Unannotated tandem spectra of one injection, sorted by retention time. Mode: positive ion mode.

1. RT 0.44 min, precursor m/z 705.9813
(129.0947, 108),(358.0799, 91),(468.3071, 101),(512.0227, 98),(539.1660, 116),(540.0132, 103),(562.0084, 93),(578.0456, 98),(582.0147, 259),(602.0224, 999),(602.9417, 96),(603.0228, 186),(621.9945, 128),(622.0169, 126),(643.9944, 191),(667.9963, 111),(669.9998, 118),(685.9625, 184),(686.0015, 126),(687.9946, 189),(690.0055, 433),(705.9806, 883)

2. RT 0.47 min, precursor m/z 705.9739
(124.9740, 99),(191.0980, 96),(307.0023, 138),(371.9891, 105),(381.3962, 102),(510.3703, 113),(517.9660, 96),(518.4821, 105),(539.9982, 110),(569.1747, 135),(582.0188, 149),(601.7924, 96),(602.0193, 691),(603.0270, 107),(622.0209, 113),(644.0079, 121),(665.9766, 107),(685.9667, 124),(688.0195, 107),(690.0046, 253),(691.0187, 157),(705.9783, 999)

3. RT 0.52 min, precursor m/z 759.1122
(93.0703, 40),(121.0638, 550),(122.0693, 58),(136.0607, 74),(138.0927, 119),(148.0043, 46),(181.0562, 43),(265.0210, 62),(308.8052, 42),(355.0302, 56),(425.5182, 51),(428.0689, 45),(442.8950, 43),(455.9810, 51),(462.5330, 41),(477.9778, 42),(579.0943, 51),(593.9479, 46),(607.6088, 42),(622.0267, 999),(623.0277, 182),(738.9523, 46)

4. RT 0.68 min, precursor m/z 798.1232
(148.0818, 40),(160.0767, 999),(161.0772, 107),(167.0817, 27),(177.1015, 74),(178.0888, 44),(192.0681, 32),(204.0887, 52),(217.1192, 28),(332.2132, 34),(408.4887, 32),(419.9337, 30),(446.2966, 27),(448.9594, 27),(497.0874, 30),(500.0353, 39),(502.6071, 22),(505.0485, 30),(510.4961, 33),(622.0258, 141),(623.0361, 48),(644.1731, 27)

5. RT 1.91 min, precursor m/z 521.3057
(86.0944, 315),(120.0829, 208),(157.1044, 170),(157.1335, 529),(167.0816, 221),(169.1350, 999),(175.1190, 324),(185.0928, 205),(185.1283, 736),(187.1444, 300),(197.1281, 623),(206.1188, 181),(215.1384, 203),(229.1277, 186),(254.1509, 206),(272.1683, 227),(280.1643, 219),(298.1762, 369),(343.1717, 277),(360.1989, 184),(385.7262, 208),(473.2874, 251)

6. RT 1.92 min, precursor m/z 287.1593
(85.0367, 834),(97.0299, 546),(107.0843, 855),(123.0424, 752),(128.0676, 577),(146.0629, 731),(161.0610, 700),(167.0616, 906),(174.0769, 947),(190.1267, 700),(197.0716, 587),(197.1350, 639),(199.1067, 700),(209.1212, 639),(213.0651, 783),(217.0904, 587),(234.0871, 669),(243.0927, 999),(251.1406, 679),(263.0875, 556),(269.1495, 721),(271.0945, 577)

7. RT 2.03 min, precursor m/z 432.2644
(123.0384, 150),(130.0851, 210),(136.0761, 999),(137.0610, 174),(137.0803, 156),(147.1120, 226),(159.0933, 194),(159.1107, 314),(164.0734, 154),(183.1163, 188),(187.1077, 759),(199.1816, 368),(201.1281, 152),(215.1034, 322),(234.1501, 162),(249.1577, 272),(250.1442, 188),(251.1005, 160),(260.1931, 190),(279.0977, 424),(328.1895, 238),(378.1640, 220)

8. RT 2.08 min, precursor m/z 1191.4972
(337.2523, 117),(462.2665, 999),(463.2691, 334),(464.2673, 79),(478.2603, 134),(479.2633, 54),(480.2764, 807),(481.2791, 206),(482.2785, 80),(496.2705, 69),(498.2873, 634),(499.2907, 180),(500.2872, 56),(514.2813, 73),(516.2964, 169),(1013.5725, 117),(1014.5762, 78),(1029.5701, 51),(1031.5856, 136),(1032.5898, 82),(1111.5391, 91),(1112.5436, 57)

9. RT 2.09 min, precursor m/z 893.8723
(126.0218, 41),(208.0647, 36),(227.1440, 21),(319.2424, 38),(335.2370, 19),(337.2519, 196),(338.2553, 51),(460.2495, 72),(462.2665, 999),(463.2691, 308),(464.2676, 82),(465.2694, 22),(478.2613, 103),(480.2769, 377),(481.2796, 104),(482.2774, 42),(496.2735, 18),(498.2867, 229),(499.2895, 67),(500.2887, 24),(514.2811, 23),(516.2960, 50)

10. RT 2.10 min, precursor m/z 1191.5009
(337.2508, 130),(338.2551, 38),(462.2664, 999),(463.2698, 311),(464.2694, 88),(478.2616, 44),(480.2769, 921),(481.2800, 220),(482.2776, 75),(498.2869, 604),(499.2899, 231),(500.2892, 71),(516.2970, 153),(517.3016, 61),(1013.5769, 143),(1014.5786, 83),(1015.5813, 45),(1031.5863, 146),(1032.5901, 91),(1033.5870, 57),(1111.5441, 85),(1112.5444, 73)

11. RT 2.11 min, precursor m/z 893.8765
(126.0211, 37),(208.0649, 41),(213.1647, 15),(227.1427, 31),(319.2421, 40),(337.2518, 213),(338.2551, 53),(366.1722, 15),(461.2499, 17),(462.2671, 999),(463.2696, 249),(464.2668, 83),(465.2709, 21),(478.2599, 39),(480.2767, 382),(481.2797, 116),(482.2759, 46),(498.2861, 241),(499.2902, 67),(500.2895, 26),(516.2957, 37),(517.3024, 24)

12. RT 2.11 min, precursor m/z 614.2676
(126.0222, 95),(159.1172, 28),(199.1486, 40),(208.0650, 84),(209.1314, 48),(213.1635, 44),(227.1443, 99),(227.1800, 34),(241.1951, 23),(295.2062, 20),(319.2413, 111),(320.2448, 27),(337.2516, 299),(338.2568, 84),(352.1581, 25),(354.1716, 19),(462.2663, 999),(463.2698, 282),(464.2672, 82),(480.2754, 141),(481.2804, 50),(498.2872, 44)

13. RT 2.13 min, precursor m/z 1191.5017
(337.2528, 125),(338.2554, 33),(462.2669, 999),(463.2698, 279),(464.2663, 84),(478.2658, 39),(480.2773, 727),(481.2798, 205),(482.2776, 51),(498.2861, 585),(499.2907, 220),(500.2867, 53),(516.2985, 144),(517.3050, 44),(1013.5776, 104),(1014.5782, 81),(1015.5782, 40),(1031.5885, 142),(1032.5889, 77),(1033.5897, 33),(1111.5371, 75),(1112.5465, 46)

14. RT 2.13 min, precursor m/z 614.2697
(126.0221, 104),(148.0037, 26),(159.1169, 27),(199.1483, 32),(208.0633, 81),(209.1327, 70),(227.1436, 87),(227.1810, 45),(228.1478, 26),(241.1953, 37),(319.2408, 95),(320.2453, 35),(337.2526, 410),(338.2562, 123),(352.1580, 30),(462.2663, 999),(463.2696, 312),(464.2651, 69),(480.2763, 165),(481.2798, 58),(498.2876, 42),(536.2315, 25)

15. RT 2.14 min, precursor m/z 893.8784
(126.0220, 49),(208.0631, 29),(227.1400, 42),(319.2397, 61),(320.2464, 46),(337.2520, 212),(338.2561, 59),(339.2637, 24),(354.1726, 26),(420.2165, 23),(462.2664, 999),(463.2681, 268),(464.2667, 109),(465.2698, 24),(478.2575, 37),(480.2764, 507),(481.2788, 128),(482.2751, 53),(498.2868, 234),(499.2914, 79),(500.2867, 24),(516.2932, 40)

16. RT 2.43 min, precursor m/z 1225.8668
(159.1178, 14),(337.2527, 45),(338.2566, 13),(343.2628, 13),(355.2639, 702),(356.2668, 142),(357.2691, 20),(373.2744, 999),(374.2772, 229),(375.2792, 29),(387.2538, 20),(391.2841, 188),(392.2872, 44),(405.2629, 18),(409.2940, 32),(410.2977, 10),(817.5800, 65),(818.5822, 29)

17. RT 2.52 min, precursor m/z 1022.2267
(145.1020, 12),(159.1173, 41),(161.1324, 11),(213.1655, 12),(319.2421, 18),(337.2525, 82),(338.2574, 26),(343.2656, 18),(355.2639, 704),(356.2664, 179),(357.2687, 30),(371.2568, 22),(373.2741, 999),(374.2769, 255),(375.2803, 33),(389.2675, 21),(391.2841, 569),(392.2870, 150),(393.2891, 22),(407.2783, 20),(817.5773, 41),(818.5841, 22)

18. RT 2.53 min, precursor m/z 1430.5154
(337.2541, 62),(353.2502, 36),(355.2625, 455),(356.2668, 230),(357.2714, 64),(371.2584, 109),(373.2731, 975),(374.2754, 380),(375.2813, 59),(389.2668, 117),(391.2831, 999),(392.2866, 327),(393.2899, 70),(407.2761, 200),(408.2799, 96),(409.2885, 32),(815.5573, 64),(816.5695, 52),(817.5776, 199),(818.5819, 104),(819.5854, 63),(820.5883, 35)

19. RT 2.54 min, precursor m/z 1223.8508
(319.2420, 36),(337.2505, 72),(338.2587, 29),(343.2666, 29),(353.2463, 55),(355.2635, 621),(356.2652, 178),(357.2678, 28),(371.2579, 240),(372.2604, 54),(373.2735, 999),(374.2762, 332),(375.2782, 35),(389.2676, 164),(390.2697, 65),(391.2838, 603),(392.2856, 171),(407.2787, 208),(408.2820, 51),(409.2910, 31),(817.5829, 79),(818.5749, 37)

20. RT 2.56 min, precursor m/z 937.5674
(159.1169, 37),(337.2512, 45),(353.2485, 72),(355.2628, 267),(356.2672, 50),(371.2569, 36),(373.2734, 272),(374.2771, 99),(389.2709, 45),(391.2843, 70),(395.2931, 219),(396.2945, 87),(397.3086, 207),(398.3151, 44),(407.2778, 28),(411.2916, 41),(412.2881, 30),(413.3047, 999),(414.3056, 377),(415.3181, 268),(416.3215, 85),(431.3103, 32)

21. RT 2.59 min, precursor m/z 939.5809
(353.2481, 93),(355.2638, 522),(371.2571, 82),(372.2615, 82),(373.2742, 999),(374.2749, 232),(379.2944, 85),(381.3130, 86),(389.2668, 105),(391.2862, 90),(395.2927, 317),(396.2971, 145),(397.3090, 800),(398.3128, 267),(399.3250, 108),(400.3283, 87),(413.3050, 777),(414.3072, 412),(415.3188, 852),(416.3217, 303),(417.3352, 100),(529.3229, 70)

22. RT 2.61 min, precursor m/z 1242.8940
(355.2645, 69),(356.2673, 18),(373.2756, 999),(374.2782, 206),(375.2802, 27),(391.2849, 82),(392.2876, 23),(409.2949, 14),(426.3220, 261),(427.3250, 67),(428.3262, 11),(431.2774, 31),(799.5712, 44),(800.5729, 23),(817.5815, 222),(818.5847, 100),(819.5870, 27)

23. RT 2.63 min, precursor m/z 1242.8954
(355.2641, 123),(356.2675, 36),(373.2751, 999),(374.2783, 201),(375.2803, 27),(391.2845, 88),(392.2875, 22),(409.2947, 13),(426.3219, 288),(427.3247, 72),(428.3248, 13),(431.2771, 48),(449.2878, 10),(799.5701, 35),(800.5746, 20),(817.5811, 173),(818.5833, 91),(819.5875, 19),(834.6066, 11),(839.5607, 10)

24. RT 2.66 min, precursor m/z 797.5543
(159.1167, 39),(161.1317, 40),(231.1749, 38),(245.1531, 47),(247.1696, 85),(261.1861, 58),(319.2436, 51),(335.2367, 77),(337.2524, 92),(343.2659, 44),(353.2467, 202),(354.2490, 59),(355.2630, 999),(356.2671, 218),(357.2760, 74),(371.2566, 179),(373.2730, 892),(374.2766, 170),(375.2820, 45),(389.2678, 261),(390.2679, 56),(391.2762, 45)

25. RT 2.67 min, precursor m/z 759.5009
(159.1185, 82),(161.1322, 81),(184.0734, 289),(195.1379, 110),(223.1352, 131),(247.1700, 105),(287.2026, 148),(301.1808, 92),(303.1974, 77),(305.2105, 515),(306.2142, 174),(315.1964, 88),(319.1888, 98),(337.2523, 115),(353.2467, 121),(355.2625, 999),(356.2664, 323),(371.2569, 100),(373.2732, 910),(374.2756, 376),(389.2684, 116),(391.2807, 87)

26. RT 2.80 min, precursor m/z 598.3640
(124.0760, 36),(125.0794, 15),(126.0924, 18),(138.0921, 11),(166.0878, 14),(180.1030, 999),(181.1060, 285),(182.1078, 47),(303.1704, 151),(304.1736, 82),(305.1785, 42),(344.1702, 14),(345.1769, 39),(346.1852, 21),(464.2818, 14),(470.2615, 29),(471.2668, 26)

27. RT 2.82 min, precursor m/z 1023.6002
(235.1093, 35),(291.1619, 48),(303.1727, 50),(313.1518, 299),(315.1684, 67),(325.1534, 262),(326.1524, 39),(327.1692, 51),(462.2686, 51),(490.2370, 54),(498.2812, 56),(517.3648, 37),(520.2708, 60),(520.5113, 67),(535.3303, 41),(615.3145, 999),(616.3146, 351),(617.3293, 381),(618.3337, 107),(631.2800, 60),(632.2972, 36),(637.2896, 43)

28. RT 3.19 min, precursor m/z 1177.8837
(195.1389, 11),(339.2693, 71),(340.2726, 19),(357.2419, 34),(357.2808, 999),(357.9007, 12),(358.2835, 363),(359.2852, 31),(375.2902, 220),(376.2928, 48),(393.2995, 23),(767.5791, 24),(768.5839, 13),(785.5921, 174),(786.5943, 80),(787.5975, 18)

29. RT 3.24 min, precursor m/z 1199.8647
(413.2655, 249),(414.2698, 80),(415.2820, 999),(416.2855, 273),(417.2883, 44),(433.2921, 259),(434.2951, 78),(435.2993, 17),(805.5580, 13),(807.5727, 156),(808.5740, 75),(809.5744, 24)

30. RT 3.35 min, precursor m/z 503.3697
(85.1028, 52),(102.0832, 62),(114.0929, 52),(146.9842, 48),(149.1232, 67),(161.1354, 52),(169.0877, 48),(171.1265, 51),(184.0713, 56),(187.1140, 71),(215.1752, 72),(241.1329, 59),(247.1745, 50),(285.1819, 54),(294.0709, 52),(300.2611, 81),(406.2046, 63),(445.2302, 183),(485.3567, 138),(486.3624, 95),(501.3328, 86),(503.3679, 999)

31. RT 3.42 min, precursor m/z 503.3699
(86.0977, 67),(91.0507, 51),(104.1039, 88),(121.0968, 49),(126.0269, 47),(133.1060, 49),(167.1075, 72),(170.0975, 122),(173.1335, 62),(175.1491, 99),(184.0784, 56),(195.0011, 50),(212.1530, 73),(217.1662, 63),(264.2663, 55),(337.2465, 55),(357.2339, 55),(445.2322, 68),(449.2169, 59),(485.3556, 103),(501.3574, 144),(503.3691, 999)

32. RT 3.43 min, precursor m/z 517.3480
(86.0824, 18),(86.0951, 42),(104.1064, 165),(125.0010, 77),(146.9839, 37),(173.1331, 14),(184.0743, 999),(185.0750, 23),(187.1490, 14),(237.0644, 12),(246.0925, 13),(258.1083, 12),(259.1698, 17),(313.2719, 22),(337.2728, 14),(359.2225, 12),(457.2310, 16),(459.2440, 22),(499.3320, 13),(502.3258, 25),(515.3401, 34),(517.3489, 116)

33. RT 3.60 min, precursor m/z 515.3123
(86.0962, 47),(104.1072, 429),(105.1084, 22),(146.9826, 280),(163.0135, 11),(164.9934, 38),(176.9917, 20),(184.0739, 40),(198.9704, 11),(216.9794, 15),(221.2271, 11),(239.2381, 13),(240.0981, 12),(313.2738, 258),(314.2793, 31),(364.0263, 13),(415.2209, 43),(459.2479, 999),(460.2499, 118),(478.2543, 13),(478.3271, 37),(479.3320, 12)

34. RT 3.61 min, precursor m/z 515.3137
(86.0960, 30),(104.1069, 434),(105.1117, 23),(109.1022, 13),(146.9823, 266),(162.9443, 14),(163.0141, 18),(164.9933, 20),(176.9945, 34),(184.0750, 20),(239.2344, 21),(240.1009, 14),(257.2428, 14),(313.2741, 322),(314.2759, 37),(335.2568, 15),(415.2231, 36),(449.2016, 17),(459.2476, 999),(460.2505, 120),(478.3313, 40),(479.3306, 14)

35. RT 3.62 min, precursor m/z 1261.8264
(86.0983, 26),(104.1072, 283),(184.0734, 82),(459.2478, 198),(460.2510, 52),(496.3397, 110),(510.3579, 49),(511.3617, 28),(518.3208, 999),(519.3242, 274),(520.3256, 38),(544.3345, 30),(762.9753, 25),(1010.6519, 25),(1011.1575, 51),(1011.6470, 40),(1013.4832, 24),(1013.6524, 363),(1014.6595, 208),(1015.6617, 54),(1017.6936, 31),(1258.8081, 25)

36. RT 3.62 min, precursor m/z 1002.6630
(86.0960, 39),(104.1074, 363),(184.0748, 300),(185.0760, 29),(313.2768, 34),(459.2466, 307),(460.2508, 111),(478.3311, 65),(496.3383, 999),(497.3412, 284),(498.3489, 86),(508.3415, 28),(509.3520, 31),(518.3193, 700),(519.2612, 32),(519.3257, 260),(520.3248, 31),(522.3491, 42),(599.4345, 34),(991.6656, 100),(992.6835, 91),(993.6913, 29)

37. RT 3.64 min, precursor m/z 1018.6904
(86.0964, 16),(104.1068, 148),(184.0744, 999),(185.0774, 67),(258.1112, 17),(459.2481, 63),(460.2513, 60),(461.2525, 17),(478.3276, 40),(496.3389, 543),(497.3416, 145),(498.3423, 28),(504.3432, 16),(518.3200, 114),(519.3251, 86),(520.3297, 31),(522.3546, 330),(523.3580, 126),(524.3599, 19),(544.3397, 18),(1014.6581, 17),(1018.6870, 71)

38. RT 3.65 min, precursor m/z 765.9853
(86.0996, 62),(104.1067, 682),(105.1063, 62),(125.0019, 125),(146.9846, 255),(183.9996, 62),(184.0757, 999),(187.1160, 66),(313.2393, 67),(313.2706, 200),(314.2603, 76),(364.1992, 66),(459.2483, 974),(460.2500, 291),(485.2631, 94),(496.3349, 212),(518.3220, 853),(519.3227, 248),(520.3202, 105),(544.3398, 171),(545.3302, 67),(763.9865, 80)

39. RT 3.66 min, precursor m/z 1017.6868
(104.1064, 138),(184.0744, 999),(185.0769, 56),(459.2457, 122),(460.2488, 39),(478.3290, 30),(496.2424, 15),(496.3396, 543),(497.3410, 112),(498.3479, 18),(504.3458, 19),(505.3398, 16),(518.3204, 189),(519.3262, 121),(520.3307, 31),(522.3541, 367),(523.3565, 94),(524.3589, 16),(544.3292, 18),(1013.6543, 19),(1014.6567, 26),(1017.6870, 102)

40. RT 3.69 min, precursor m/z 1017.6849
(104.1070, 260),(184.0743, 999),(185.0768, 57),(186.0751, 40),(459.2507, 192),(460.2514, 81),(478.3264, 40),(485.2709, 39),(496.3389, 651),(497.3407, 233),(498.3409, 38),(504.3349, 38),(518.3214, 403),(519.3243, 190),(520.3359, 46),(522.3549, 447),(523.3573, 104),(524.3603, 36),(544.3413, 66),(1013.6434, 51),(1014.6539, 43),(1017.6903, 139)

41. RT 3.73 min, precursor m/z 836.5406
(86.0935, 64),(104.1063, 341),(146.9811, 108),(184.0212, 58),(282.2775, 103),(285.2397, 55),(459.1442, 69),(459.2487, 999),(460.2484, 185),(461.2552, 92),(462.2478, 88),(463.3131, 66),(485.2032, 78),(485.2556, 141),(518.2166, 99),(518.3188, 946),(519.3202, 401),(522.3514, 63),(544.3400, 182),(562.9588, 60),(652.6171, 91),(830.0960, 63)

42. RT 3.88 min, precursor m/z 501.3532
(84.0791, 43),(104.1056, 104),(105.1115, 50),(106.1113, 73),(125.0008, 71),(147.1167, 44),(166.0949, 45),(184.0732, 402),(185.0763, 290),(186.0813, 168),(191.0651, 41),(218.1536, 61),(232.1358, 48),(269.1544, 43),(301.0996, 41),(314.2839, 45),(327.2978, 39),(480.3246, 54),(498.2607, 46),(498.3388, 118),(499.3474, 71),(501.3543, 999)

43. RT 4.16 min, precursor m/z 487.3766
(95.0739, 53),(107.0867, 60),(108.0823, 55),(133.1076, 58),(174.0830, 53),(182.0867, 52),(187.1491, 53),(192.9524, 60),(195.1121, 66),(200.1495, 52),(283.1010, 53),(289.1540, 66),(292.1687, 63),(299.1110, 58),(302.1682, 68),(323.2695, 55),(380.1373, 53),(415.2110, 53),(451.2804, 55),(460.1211, 69),(471.2409, 71),(487.3754, 999)

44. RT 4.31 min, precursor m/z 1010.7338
(88.1200, 23),(104.1072, 175),(184.0748, 42),(185.0717, 39),(186.1154, 25),(487.2757, 335),(488.1996, 24),(488.2842, 98),(489.2857, 22),(518.3258, 24),(520.5174, 22),(524.3630, 43),(525.3738, 26),(544.3593, 23),(546.1909, 27),(546.3514, 999),(547.2526, 22),(547.3540, 284),(548.3560, 75),(630.8755, 24),(666.6337, 40),(684.5643, 25)

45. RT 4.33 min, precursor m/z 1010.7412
(86.0950, 34),(104.1070, 188),(105.1103, 27),(106.1101, 29),(164.9739, 27),(184.0683, 24),(283.2820, 24),(316.1059, 23),(487.2788, 494),(488.2142, 27),(488.2832, 111),(489.2838, 23),(524.3708, 32),(525.3715, 24),(543.3219, 23),(546.2244, 36),(546.3508, 999),(547.3557, 298),(548.2999, 24),(548.3560, 73),(578.2900, 25),(666.6534, 45)

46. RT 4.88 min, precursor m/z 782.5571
(81.0716, 53),(86.0960, 77),(102.8534, 44),(146.9825, 356),(148.9849, 48),(151.9896, 46),(164.9906, 47),(184.0741, 999),(226.9538, 46),(237.2395, 61),(265.2507, 71),(343.2128, 61),(426.2133, 61),(577.5208, 61),(597.4872, 153),(599.4929, 137),(644.0167, 50),(721.4723, 133),(722.4738, 57),(723.4900, 50),(724.5057, 53),(780.5452, 91)

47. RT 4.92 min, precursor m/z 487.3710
(138.1399, 50),(151.1094, 58),(167.9736, 70),(177.1680, 51),(189.1267, 51),(191.9993, 50),(197.0743, 85),(273.1648, 33),(295.1205, 51),(315.2391, 60),(321.2284, 55),(321.2708, 61),(353.2617, 50),(404.9831, 51),(469.3654, 40),(485.3515, 93),(487.3665, 999)

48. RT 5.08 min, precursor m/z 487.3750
(97.0527, 79),(99.0440, 85),(131.0890, 72),(147.1193, 68),(155.0516, 74),(207.0025, 65),(221.1433, 65),(240.2672, 68),(275.2621, 70),(321.2773, 55),(322.2858, 85),(425.3463, 76),(469.3627, 196),(470.3598, 46),(485.2254, 81),(485.3430, 70),(485.3761, 74),(487.3728, 999)

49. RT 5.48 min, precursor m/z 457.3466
(108.0864, 99),(109.0979, 76),(111.0736, 83),(133.0982, 51),(143.0868, 91),(163.0704, 78),(164.1501, 89),(165.0950, 58),(171.1241, 78),(177.0435, 91),(179.1189, 78),(186.0229, 76),(189.1294, 81),(195.1244, 94),(203.1085, 73),(205.1243, 76),(327.1263, 94),(365.2482, 73),(367.1542, 83),(421.2695, 83),(457.3486, 999)

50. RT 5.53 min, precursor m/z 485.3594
(99.0816, 48),(123.1198, 47),(133.1053, 42),(151.0852, 46),(161.1304, 39),(187.0678, 60),(193.0603, 45),(197.0800, 146),(209.0818, 47),(228.2321, 44),(230.0921, 44),(233.1136, 50),(245.0191, 45),(251.1243, 45),(252.1429, 40),(286.1985, 50),(321.2763, 117),(349.2159, 60),(467.3531, 47),(483.3442, 80),(483.3959, 50),(485.3567, 999)

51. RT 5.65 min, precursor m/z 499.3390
(83.0886, 60),(104.1069, 210),(165.0955, 53),(172.0971, 54),(177.1044, 98),(180.0743, 53),(184.0752, 324),(185.0809, 84),(197.0960, 60),(201.0916, 58),(227.1175, 91),(282.2778, 49),(373.2063, 49),(390.2047, 68),(399.2647, 58),(438.9570, 56),(479.3426, 53),(481.3203, 93),(483.3058, 56),(496.3239, 56),(497.3343, 79),(499.3365, 999)

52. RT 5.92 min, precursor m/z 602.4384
(130.0831, 86),(137.0770, 84),(140.0328, 77),(140.0686, 999),(141.0755, 276),(144.0771, 108),(165.1697, 77),(173.0341, 65),(177.1136, 96),(300.1362, 79),(399.2726, 72),(427.3074, 77),(485.3550, 84),(558.0167, 55)

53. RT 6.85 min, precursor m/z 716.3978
(119.0861, 999),(120.0882, 88),(129.0529, 96),(133.0647, 178),(159.0520, 62),(173.1007, 54),(181.1017, 49),(184.0745, 701),(185.0329, 63),(185.0999, 106),(199.1124, 50),(221.1007, 60),(237.0999, 112),(251.1109, 73),(271.1393, 85),(303.1774, 110),(304.1797, 80),(305.1746, 62),(381.1830, 52),(395.2094, 66),(497.2008, 64),(699.3659, 49)

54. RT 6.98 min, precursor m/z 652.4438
(97.0995, 65),(115.0714, 67),(120.0851, 65),(178.9191, 64),(184.0699, 62),(218.1541, 882),(219.1566, 198),(249.2548, 65),(254.2883, 64),(264.2700, 69),(266.2708, 62),(270.2434, 62),(282.2872, 80),(362.3281, 64),(419.2691, 71),(432.3028, 73),(435.2415, 62),(435.3008, 999),(436.3070, 286),(437.3071, 65),(636.6421, 91),(637.4099, 67)

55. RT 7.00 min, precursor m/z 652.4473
(135.1209, 42),(174.0936, 36),(184.0720, 37),(188.1027, 35),(218.0834, 67),(218.1556, 999),(219.1569, 115),(241.1539, 44),(252.2710, 45),(268.2861, 47),(278.2835, 37),(311.2319, 37),(323.3162, 40),(329.3271, 47),(376.2295, 37),(435.2286, 59),(435.3012, 664),(435.3871, 38),(436.3051, 302),(437.3208, 38),(529.6465, 47),(650.4360, 45)

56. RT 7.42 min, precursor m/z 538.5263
(173.1280, 52),(198.2216, 57),(239.1481, 58),(252.2620, 49),(253.2669, 49),(254.2414, 32),(257.2720, 49),(264.2694, 241),(265.2741, 112),(281.2957, 252),(282.1971, 74),(282.2790, 999),(283.2820, 179),(284.2903, 39),(299.3066, 47),(300.3103, 95),(310.3122, 61)

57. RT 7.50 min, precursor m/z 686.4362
(109.0992, 79),(117.0979, 81),(133.0774, 81),(184.0672, 76),(282.2811, 64),(283.2787, 79),(290.1749, 66),(300.3058, 76),(313.2784, 86),(316.2264, 76),(351.2063, 89),(359.0103, 64),(444.3138, 76),(497.2656, 112),(611.4205, 76),(623.5737, 155),(665.6174, 53),(666.6135, 51),(670.4556, 76),(684.5590, 74),(684.6294, 89),(686.4384, 999)

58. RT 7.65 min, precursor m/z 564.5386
(48.0262, 71),(82.0644, 69),(96.0817, 107),(165.0928, 71),(252.2675, 181),(253.2729, 62),(256.2667, 58),(264.2679, 999),(265.2762, 261),(266.2880, 69),(282.2785, 455),(292.3036, 149),(299.3053, 114),(300.3109, 85),(309.3162, 120),(310.2677, 67),(310.3081, 241),(311.3194, 67),(312.3253, 87),(328.3490, 62),(547.5260, 67),(561.5215, 60)

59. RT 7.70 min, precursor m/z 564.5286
(108.0803, 73),(207.0971, 73),(211.1546, 89),(241.1632, 71),(252.2706, 268),(253.2711, 139),(262.2652, 80),(264.2683, 999),(265.2693, 162),(281.2860, 71),(282.2792, 559),(282.3210, 78),(283.2738, 120),(292.2710, 75),(292.3018, 80),(299.3124, 169),(310.2806, 82),(310.3120, 190),(311.3167, 87),(312.3039, 71),(328.3413, 71),(548.5333, 108)

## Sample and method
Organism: Mus musculus
Instrument: impact
Run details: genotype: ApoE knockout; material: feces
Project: ApoE-Knockout Mice Hypoxia Antibiotics
Tags: Fecal, Mouse, Hypoxia
